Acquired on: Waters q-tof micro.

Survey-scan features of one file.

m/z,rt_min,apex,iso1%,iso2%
810.603,4.60,9.7e5,49,14
629.552,4.60,7.9e4,46,12
702.590,4.60,1.5e4,53,-
906.610,4.60,1.4e4,-,-
889.583,4.61,2.7e4,56,17
856.585,4.61,1.2e4,56,-
834.603,4.61,5.4e5,52,-
762.538,4.62,1.3e4,58,33
776.562,4.62,1.0e5,50,13
750.546,4.63,8.0e5,44,12
836.618,4.63,4.5e5,-,-
838.625,4.63,6.7e4,21,4
609.526,4.63,1.5e4,49,-
364.263,4.64,2.7e4,24,2
583.511,4.64,2.2e4,45,-
484.283,4.64,1.7e4,27,6
724.530,4.64,9.7e5,42,11
806.575,4.64,1.2e4,58,-
837.622,4.64,2.2e5,-,-
746.504,4.65,1.5e4,-,-
780.563,4.65,3.2e4,49,-
784.587,4.66,2.8e5,48,-
798.603,4.66,9.4e4,47,15
754.542,4.66,5.4e4,48,-
674.513,4.68,5.1e4,38,11
704.529,4.68,3.7e4,41,-
700.529,4.68,2.0e4,44,-
792.583,4.68,3.2e4,48,-
744.591,4.69,4.1e5,44,-
718.576,4.69,1.1e6,41,10
730.542,4.69,4.0e4,48,-
770.605,4.70,5.1e4,48,-
740.557,4.70,5.0e4,41,-
756.545,4.70,2.2e4,49,-
766.572,4.70,2.1e4,51,-
752.559,4.73,8.9e4,44,16
820.619,4.73,4.0e4,55,30
663.455,4.73,2.3e4,49,-
818.573,4.73,2.1e4,51,-
726.544,4.73,6.0e4,45,14
605.551,4.73,5.5e4,43,10
706.575,4.73,2.9e4,42,14
865.583,4.73,1.8e4,56,17
824.616,4.74,2.1e4,56,15
742.542,4.74,1.4e4,43,-
814.541,4.74,2.9e4,51,20
792.555,4.74,7.0e5,47,22
651.535,4.74,2.0e4,53,-
808.592,4.74,1.7e4,-,-
862.633,4.75,3.2e4,54,18
768.559,4.76,4.1e4,56,12
757.559,4.78,1.1e4,-,-
734.572,4.79,2.9e6,44,11
734.848,4.79,5.8e4,-,-
735.007,4.79,2.5e4,9,-
756.555,4.79,2.3e4,-,-
810.604,4.79,3.0e5,49,-
184.074,4.80,2.6e4,8,-
762.240,4.81,1.9e4,-,-
761.400,4.81,1.3e4,109,-
760.589,4.82,5.0e6,60,17
760.868,4.82,2.0e5,-,-
761.030,4.82,9.9e4,21,1
761.108,4.82,5.8e4,8,1
762.408,4.82,3.4e4,-,-
731.609,4.82,3.4e4,-,-
663.455,4.83,1.3e5,45,11
770.607,4.83,5.3e4,42,-
786.603,4.84,3.0e6,49,-
520.510,4.84,9.6e4,39,8
787.052,4.84,2.5e4,-,-
538.521,4.84,1.5e4,51,6
786.889,4.85,6.1e4,-,-
706.576,4.86,9.0e4,44,11
750.545,4.86,6.5e4,50,-
782.572,4.86,5.7e4,47,15
808.585,4.86,6.1e4,48,-
776.561,4.86,1.2e4,57,19
794.600,4.87,8.0e4,53,-
732.591,4.88,1.1e5,44,-
796.617,4.88,2.9e4,-,-
758.607,4.88,2.1e4,50,-
812.617,4.88,5.7e5,48,13
834.600,4.88,1.9e4,53,-
726.545,4.89,3.7e4,49,16
764.565,4.91,2.1e4,46,-
747.568,4.91,1.6e4,-,-
794.571,4.92,3.3e5,49,16
738.545,4.92,1.9e4,45,43
772.585,4.92,1.7e4,37,-
653.551,4.92,1.3e4,40,15
692.523,4.93,3.0e4,42,9
768.554,4.94,1.5e6,45,12
820.619,4.94,7.8e4,53,-
627.535,4.94,5.9e4,46,11
790.549,4.94,5.0e4,47,-
862.632,4.95,1.3e4,64,-
718.538,4.96,6.2e5,41,11
822.636,4.96,5.6e4,52,31
577.519,4.96,5.1e4,43,9
776.605,4.96,2.5e4,-,-
748.585,4.97,2.2e5,44,12
796.620,4.97,3.4e5,49,15
740.521,4.97,2.0e4,47,15
744.554,4.97,6.8e5,44,11
603.535,4.97,4.2e4,43,-
766.537,4.98,2.9e4,47,-
776.563,5.00,1.9e5,46,-
798.542,5.00,1.2e4,42,-
836.616,5.00,8.9e4,54,-
770.593,5.01,1.8e5,47,14
792.569,5.01,1.3e4,45,-
778.575,5.02,1.5e5,47,13
794.604,5.03,7.3e4,-,-
752.560,5.03,7.2e5,45,12
733.622,5.03,3.1e4,46,11
812.617,5.04,8.6e5,48,14
540.536,5.04,8.7e4,38,8
834.600,5.04,2.5e4,55,-
774.601,5.05,7.2e5,45,13
718.569,5.05,4.3e5,43,-
745.573,5.06,1.4e5,-,-
740.549,5.06,1.8e4,41,16
766.549,5.06,1.6e4,46,-
748.587,5.07,3.6e5,44,11
800.617,5.07,3.0e5,49,14
838.632,5.07,2.0e5,53,16
824.618,5.07,1.6e4,47,-
726.544,5.07,5.0e4,44,15
820.590,5.08,1.7e4,53,-
797.595,5.09,2.7e4,-,-
756.557,5.09,1.5e4,41,-
784.562,5.10,1.5e4,-,-
768.587,5.11,9.0e4,44,-
822.636,5.11,9.8e4,54,15
746.884,5.12,4.5e4,-,-
747.044,5.12,1.8e4,8,-
746.607,5.12,2.6e6,45,11
754.575,5.12,4.6e4,47,-
796.619,5.12,1.9e5,48,-
534.525,5.13,2.3e5,38,7
784.621,5.13,1.8e4,50,-
574.518,5.13,1.2e4,-,-
552.535,5.13,4.8e4,36,8
720.591,5.14,2.2e6,41,10
742.573,5.14,6.1e4,48,-
720.863,5.14,3.2e4,-,-
184.074,5.14,1.6e4,5,-
794.572,5.14,9.4e4,51,-
772.620,5.16,1.9e5,47,-
864.647,5.16,3.8e4,54,15
770.571,5.17,2.0e5,48,-
838.632,5.17,3.5e5,52,15
860.614,5.17,1.8e4,53,-
792.554,5.17,1.5e4,46,-
778.574,5.18,1.8e5,51,15
752.559,5.20,2.8e5,45,-
774.537,5.20,1.7e4,41,19
890.664,5.20,1.3e4,57,-
740.558,5.20,2.2e4,49,-
782.571,5.20,1.9e4,50,-
766.573,5.20,1.6e4,50,-
758.572,5.21,3.6e4,45,-
728.558,5.21,4.9e4,44,-
812.616,5.21,2.1e5,48,-
676.528,5.22,2.6e4,41,10
834.600,5.22,1.9e4,46,-
826.633,5.22,2.3e4,54,17
702.543,5.23,3.3e5,43,11
732.556,5.23,1.0e5,48,-
724.525,5.23,3.0e4,43,16
794.601,5.25,1.7e4,56,-
784.578,5.25,1.6e4,48,-
780.587,5.26,2.7e4,48,28
836.614,5.28,2.8e4,50,-
822.614,5.28,2.1e4,-,-
826.572,5.28,1.7e4,-,-
799.638,5.28,1.7e4,-,-
754.573,5.28,4.2e4,49,-
864.648,5.28,3.0e4,60,17
811.602,5.29,4.9e4,-,-
734.604,5.29,4.2e4,41,11
705.560,5.29,1.2e4,-,-
766.574,5.29,1.5e4,51,-
796.586,5.30,3.2e5,50,-
818.569,5.30,2.0e4,48,-
785.652,5.31,3.3e4,54,17
822.631,5.31,1.3e4,67,-
814.632,5.31,6.3e5,50,13
762.602,5.33,2.2e6,45,12
784.584,5.33,5.7e4,42,14
762.882,5.33,3.5e4,-,-
826.630,5.33,1.3e4,-,-
763.045,5.33,1.2e4,9,-
184.074,5.33,1.2e4,7,-
788.617,5.35,3.2e6,50,14
770.570,5.35,1.2e5,49,-
811.666,5.35,8.8e4,51,15
788.903,5.35,7.3e4,-,-
789.067,5.35,3.3e4,-,-
792.555,5.35,1.2e4,43,-
810.599,5.37,1.1e5,-,-
759.637,5.37,3.8e4,-,-
826.574,5.37,1.8e4,46,-
760.623,5.38,7.2e4,45,-
778.575,5.38,2.3e4,48,-
824.652,5.39,4.3e4,50,17
785.652,5.39,3.6e4,65,26
798.637,5.39,1.4e5,49,15
820.621,5.39,1.4e4,55,-
836.613,5.40,3.7e4,53,-
734.606,5.40,8.5e4,44,12
840.648,5.40,8.5e4,55,-
822.626,5.40,3.2e4,55,-
862.630,5.40,1.2e4,58,25
780.590,5.44,3.5e4,49,-
822.605,5.44,2.5e4,54,-
772.586,5.44,6.7e4,50,26
848.650,5.44,2.6e4,57,29
754.574,5.45,1.1e5,47,15
842.654,5.45,1.4e4,-,-
742.536,5.47,6.7e4,43,11
720.554,5.47,1.6e6,39,10
579.535,5.47,1.4e5,40,9
720.825,5.47,1.4e4,-,-
776.615,5.48,3.3e4,50,-
746.570,5.49,9.4e5,43,11
605.550,5.49,5.9e4,43,10
824.651,5.49,5.3e4,56,18
768.552,5.49,4.9e4,47,-
866.664,5.49,3.6e4,55,21
475.414,5.50,2.3e4,32,-
548.504,5.50,1.2e4,39,11
419.352,5.50,1.2e4,30,-
804.600,5.52,2.2e4,43,26
787.666,5.52,2.5e4,45,-
798.629,5.52,5.2e4,-,-
785.652,5.52,1.7e4,73,-
756.591,5.54,1.3e4,58,22
780.590,5.54,1.3e5,49,17
802.632,5.54,1.1e5,-,-
822.644,5.54,2.2e4,47,-
828.647,5.55,4.6e4,52,20
813.683,5.55,2.7e4,-,-
803.635,5.56,5.7e4,34,-
799.667,5.56,1.0e5,-,-
821.649,5.56,2.2e4,-,-
761.653,5.57,1.3e4,54,-
840.647,5.57,9.8e4,52,16
862.628,5.57,1.6e4,59,21
772.608,5.58,6.4e4,53,-
798.609,5.58,1.9e4,-,-
776.618,5.58,4.9e4,46,13
754.575,5.59,1.1e4,54,-
773.629,5.60,2.3e4,-,-
746.570,5.60,1.5e4,-,-
850.666,5.61,2.5e4,57,20
798.621,5.62,1.9e4,-,-
773.647,5.62,1.5e4,-,-
824.649,5.62,5.8e4,57,-
776.642,5.63,4.4e4,23,-
796.620,5.63,4.3e4,47,-
782.604,5.63,2.1e4,55,14
786.583,5.64,2.4e4,51,-
748.621,5.65,8.8e5,44,11
770.603,5.65,9.4e4,46,-
838.591,5.65,1.3e4,48,-
774.637,5.66,3.2e5,47,-
812.594,5.67,1.2e4,-,-
806.606,5.68,1.2e4,50,21
780.592,5.69,2.6e4,51,-
798.603,5.69,5.4e4,53,-
683.501,5.70,1.4e4,44,21
800.652,5.71,6.3e4,51,18
730.575,5.71,4.8e4,46,-
667.527,5.71,1.8e4,48,12
760.586,5.71,1.8e4,47,-
704.560,5.73,1.9e4,50,13
659.501,5.73,1.6e4,50,25
643.528,5.74,3.0e4,46,-
577.520,5.75,2.5e4,43,11
591.497,5.75,2.3e4,41,11
638.573,5.75,2.1e4,45,-
802.680,5.75,1.1e4,27,5
617.512,5.75,7.3e4,42,10
313.275,5.75,4.1e4,22,3
633.486,5.75,3.6e4,44,18
339.290,5.75,3.4e4,24,6
892.680,5.75,2.6e4,61,19
551.504,5.75,1.2e4,34,11
612.557,5.75,3.9e4,40,15
816.650,5.77,3.1e5,51,14
838.631,5.77,4.8e4,49,16
842.664,5.78,1.5e5,52,15
826.669,5.78,3.2e4,55,-
864.647,5.78,2.4e4,52,-
732.589,5.78,1.3e4,-,-
852.649,5.80,1.4e4,-,-
813.974,5.81,2.2e4,5,-
813.685,5.81,1.8e6,51,14
835.667,5.81,1.6e5,52,16
790.633,5.82,1.7e5,48,14
851.643,5.82,2.5e4,-,-
903.656,5.82,1.4e4,-,-
812.615,5.83,1.9e4,-,-
839.694,5.83,1.6e4,47,18
809.651,5.86,5.8e4,54,16
868.680,5.86,3.6e4,55,19
787.669,5.86,3.2e5,53,16
850.635,5.87,1.3e4,-,-
628.603,5.89,2.6e4,46,-
894.695,5.89,1.4e4,46,20
646.613,5.89,1.4e4,47,10
668.595,5.89,2.6e4,45,14
684.569,5.89,1.4e4,50,21
800.617,5.91,2.2e4,51,16
876.685,5.92,1.6e4,57,-
782.606,5.93,1.8e4,52,26
810.681,5.94,4.5e4,49,15
848.640,5.94,2.1e4,56,-
774.602,5.94,1.7e4,50,12
832.664,5.94,6.3e4,53,16
792.672,5.94,2.0e4,57,17
748.586,5.95,2.1e4,49,15
852.684,5.95,1.2e4,52,-
853.660,5.98,1.2e4,47,20
815.699,5.99,2.5e5,50,14
837.682,5.99,5.2e4,50,17
784.664,5.99,1.6e4,57,16
806.648,5.99,2.2e4,49,-
856.678,5.99,1.1e4,62,-
628.602,6.00,1.2e4,48,17
668.594,6.01,1.4e4,50,-
827.698,6.04,2.6e4,78,-
789.683,6.04,3.3e4,55,15
852.683,6.08,3.7e4,56,23
801.684,6.09,1.2e5,-,-
824.663,6.09,1.5e4,35,-
802.676,6.10,1.1e5,41,11
823.671,6.10,2.1e4,-,-
822.674,6.10,2.0e4,-,-
647.459,6.11,8.9e5,42,10
776.653,6.11,5.6e4,48,16
920.709,6.17,1.6e4,62,24
844.678,6.20,9.3e4,56,17
870.693,6.20,1.1e5,56,18
892.676,6.21,1.3e4,60,-
896.709,6.21,2.1e4,60,19
645.542,6.21,1.7e4,-,-
661.517,6.21,1.5e4,-,-
619.524,6.21,1.5e4,42,8
635.501,6.21,1.2e4,39,16
894.693,6.23,1.3e4,53,-
841.719,6.24,2.7e4,74,22
876.715,6.25,1.3e4,-,-
818.663,6.26,2.1e6,49,13
840.645,6.26,1.9e5,54,14
818.954,6.26,3.4e4,4,-
819.121,6.26,1.1e4,-,-
908.633,6.26,2.9e4,56,19
856.619,6.27,3.0e4,55,24
815.700,6.30,6.5e5,51,14
837.682,6.30,1.1e5,57,16
853.656,6.30,1.3e4,67,24
905.670,6.30,1.2e4,66,-
630.618,6.31,1.4e5,46,11
648.629,6.31,7.5e4,46,11
670.611,6.32,6.3e4,44,10
706.682,6.32,2.9e4,51,12
686.585,6.32,2.6e4,47,17
828.650,6.32,1.8e4,52,17
604.602,6.36,2.1e4,48,10
644.595,6.36,1.9e4,47,11
802.631,6.37,1.2e4,53,18
794.686,6.41,1.6e4,56,17
850.653,6.41,1.4e4,64,32
834.678,6.42,4.5e4,53,17
812.696,6.42,3.5e4,57,18
817.714,6.46,4.2e4,51,15
708.697,6.46,2.0e4,50,13
650.644,6.46,9.0e4,46,11
672.626,6.46,5.0e4,43,11
688.600,6.47,2.1e4,51,18
624.630,6.51,1.7e4,46,-
829.716,6.51,1.5e4,-,-
830.706,6.51,2.6e4,48,15
646.612,6.51,1.3e4,46,-
804.686,6.52,2.1e4,50,14
872.712,6.59,6.7e4,54,17
898.727,6.59,5.3e4,58,19
922.727,6.62,1.3e4,57,-
846.696,6.64,5.3e4,53,17
976.774,6.69,1.8e4,65,21
843.731,6.70,1.5e4,69,21
843.733,6.71,1.7e4,60,18
1003.794,6.75,1.4e4,38,-
1002.790,6.76,2.0e4,-,-
1028.807,6.76,1.8e4,73,29
830.666,6.76,1.7e4,52,15
632.635,6.77,9.0e4,47,11
